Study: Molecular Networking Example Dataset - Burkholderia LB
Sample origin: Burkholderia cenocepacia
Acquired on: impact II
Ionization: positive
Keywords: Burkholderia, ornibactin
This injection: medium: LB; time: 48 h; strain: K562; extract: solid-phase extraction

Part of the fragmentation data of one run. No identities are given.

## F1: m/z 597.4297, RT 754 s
peak_mz:
95.034; 122.057; 150.089; 179.127; 207.159; 211.117; 223.142; 251.173; 266.197; 296.194; 324.225
relative abundance:
0.233; 0.095; 0.053; 0.278; 0.228; 0.119; 0.304; 0.383; 0.116; 1.000; 0.910

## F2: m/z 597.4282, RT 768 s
peak_mz:
95.034; 110.057; 150.089; 179.128; 207.160; 223.141; 251.172; 266.195; 296.194; 324.225
relative abundance:
0.248; 0.101; 0.051; 0.280; 0.213; 0.349; 0.433; 0.109; 1.000; 0.954

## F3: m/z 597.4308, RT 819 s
peak_mz:
95.033; 122.057; 150.088; 179.127; 223.141; 251.172; 266.195; 296.194; 324.225
relative abundance:
0.155; 0.090; 0.039; 0.224; 0.311; 0.297; 0.080; 0.958; 1.000

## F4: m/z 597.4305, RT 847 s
peak_mz:
95.034; 122.056; 150.089; 179.128; 223.142; 251.173; 266.196; 296.194; 324.226
relative abundance:
0.261; 0.089; 0.048; 0.258; 0.311; 0.365; 0.101; 1.000; 0.942

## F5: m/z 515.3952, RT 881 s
peak_mz:
71.085; 85.101; 112.028; 131.001; 194.125; 223.048; 231.143; 295.194; 313.204; 350.257; 352.255; 387.242; 515.395
relative abundance:
0.024; 0.060; 0.256; 0.144; 0.023; 0.248; 0.397; 0.199; 0.132; 1.000; 0.026; 0.170; 0.337

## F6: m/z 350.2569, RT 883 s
peak_mz:
112.028; 131.001; 231.142; 295.194; 350.257
relative abundance:
0.143; 0.464; 0.091; 0.303; 1.000

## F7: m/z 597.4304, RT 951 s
peak_mz:
95.034; 122.057; 150.089; 179.127; 223.141; 251.173; 266.196; 296.195; 324.225; 340.190
relative abundance:
0.229; 0.068; 0.047; 0.308; 0.425; 0.351; 0.099; 1.000; 0.889; 0.197

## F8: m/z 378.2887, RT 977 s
peak_mz:
71.085; 131.001; 323.226; 378.288
relative abundance:
0.062; 0.401; 0.300; 1.000

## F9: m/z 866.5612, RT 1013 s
peak_mz:
212.200; 283.121; 326.176; 356.174; 425.232; 520.305; 611.367; 680.425; 866.561
relative abundance:
0.067; 0.078; 0.106; 0.283; 0.107; 0.035; 0.111; 0.169; 1.000

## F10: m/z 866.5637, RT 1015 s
peak_mz:
212.201; 283.120; 356.174; 425.231; 443.243; 538.316; 611.369; 680.426; 866.562
relative abundance:
0.072; 0.102; 0.292; 0.125; 0.065; 0.025; 0.106; 0.162; 1.000

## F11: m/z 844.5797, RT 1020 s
peak_mz:
127.112; 212.201; 272.180; 316.181; 334.191; 385.239; 571.374
relative abundance:
0.011; 0.197; 0.030; 1.000; 0.248; 0.067; 0.925

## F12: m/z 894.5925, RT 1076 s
peak_mz:
212.201; 283.120; 326.175; 338.164; 356.172; 384.205; 425.231; 443.242; 453.262; 479.266; 611.367; 639.398; 680.427; 708.456; 821.538; 894.591
relative abundance:
0.036; 0.053; 0.062; 0.016; 0.222; 0.095; 0.078; 0.036; 0.034; 0.014; 0.050; 0.081; 0.054; 0.107; 0.047; 1.000

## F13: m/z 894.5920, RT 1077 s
peak_mz:
170.036; 212.200; 234.182; 240.232; 283.121; 311.151; 326.175; 338.163; 356.173; 384.204; 425.230; 443.241; 453.263; 471.273; 548.335; 566.346; 611.369; 621.392; 639.398; 680.425; 708.457; 821.538; 894.592
relative abundance:
0.011; 0.048; 0.035; 0.025; 0.079; 0.035; 0.103; 0.029; 0.333; 0.137; 0.136; 0.058; 0.053; 0.022; 0.025; 0.022; 0.065; 0.025; 0.118; 0.073; 0.129; 0.053; 1.000

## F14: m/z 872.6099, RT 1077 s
peak_mz:
212.201; 240.232; 272.180; 316.180; 334.191; 344.212; 362.222; 385.237; 571.375; 599.406
relative abundance:
0.171; 0.108; 0.031; 1.000; 0.248; 0.416; 0.119; 0.073; 0.514; 0.929

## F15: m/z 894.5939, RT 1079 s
peak_mz:
212.201; 283.119; 326.175; 356.173; 384.203; 425.231; 453.261; 611.368; 639.400; 680.422; 708.458; 821.539; 894.591
relative abundance:
0.035; 0.059; 0.067; 0.233; 0.091; 0.087; 0.037; 0.054; 0.095; 0.056; 0.124; 0.050; 1.000

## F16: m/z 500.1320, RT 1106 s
peak_mz:
193.079; 195.094; 209.110; 257.016; 275.027; 289.041; 293.038; 295.035; 303.033; 305.030; 307.053; 317.049; 500.132
relative abundance:
0.072; 0.049; 0.064; 0.033; 0.072; 0.095; 0.228; 0.072; 0.264; 0.076; 0.407; 0.421; 1.000

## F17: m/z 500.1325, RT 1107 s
peak_mz:
151.085; 175.123; 179.063; 193.079; 195.094; 209.110; 246.995; 256.991; 259.007; 271.031; 275.026; 277.043; 287.037; 289.041; 291.056; 293.037; 295.035; 303.032; 305.031; 307.053; 317.048; 500.132
relative abundance:
0.012; 0.023; 0.055; 0.131; 0.091; 0.102; 0.045; 0.051; 0.064; 0.071; 0.096; 0.078; 0.072; 0.138; 0.059; 0.315; 0.103; 0.477; 0.135; 0.528; 0.689; 1.000

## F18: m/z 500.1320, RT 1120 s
peak_mz:
193.079; 195.094; 209.110; 275.026; 289.042; 293.037; 295.035; 303.033; 305.031; 307.053; 317.048; 500.132
relative abundance:
0.071; 0.041; 0.040; 0.102; 0.117; 0.345; 0.101; 0.412; 0.133; 0.358; 0.403; 1.000

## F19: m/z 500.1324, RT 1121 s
peak_mz:
179.063; 193.079; 195.094; 209.110; 275.026; 277.042; 289.042; 293.038; 295.035; 303.033; 305.031; 307.053; 317.048; 500.132
relative abundance:
0.071; 0.065; 0.047; 0.051; 0.105; 0.054; 0.099; 0.334; 0.111; 0.465; 0.167; 0.325; 0.430; 1.000

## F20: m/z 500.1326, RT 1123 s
peak_mz:
179.063; 195.094; 209.110; 275.027; 289.042; 293.037; 295.035; 303.032; 305.031; 307.053; 317.048; 500.133
relative abundance:
0.101; 0.055; 0.046; 0.082; 0.099; 0.384; 0.118; 0.474; 0.157; 0.365; 0.418; 1.000

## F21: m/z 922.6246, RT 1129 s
peak_mz:
240.231; 311.152; 384.204; 453.262; 639.399; 708.454; 922.622
relative abundance:
0.024; 0.043; 0.131; 0.072; 0.099; 0.093; 1.000

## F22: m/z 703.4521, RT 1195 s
peak_mz:
95.084; 563.501; 703.451
relative abundance:
0.051; 0.264; 1.000

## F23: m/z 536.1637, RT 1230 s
peak_mz:
73.046; 147.065; 149.044; 221.083; 223.062; 225.042; 265.019; 281.050; 299.061; 326.965; 341.016; 344.975; 415.035; 503.106; 519.137; 536.163
relative abundance:
0.371; 0.502; 0.405; 0.119; 0.078; 0.090; 0.055; 1.000; 0.649; 0.166; 0.049; 0.094; 0.092; 0.265; 0.168; 0.162

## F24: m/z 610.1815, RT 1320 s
peak_mz:
73.046; 147.064; 149.044; 221.083; 239.093; 266.997; 281.050; 285.008; 299.061; 326.965; 355.068; 400.983; 577.121; 610.181
relative abundance:
0.612; 0.331; 0.267; 0.612; 0.205; 0.410; 0.387; 0.301; 0.267; 0.089; 1.000; 0.141; 0.048; 0.685
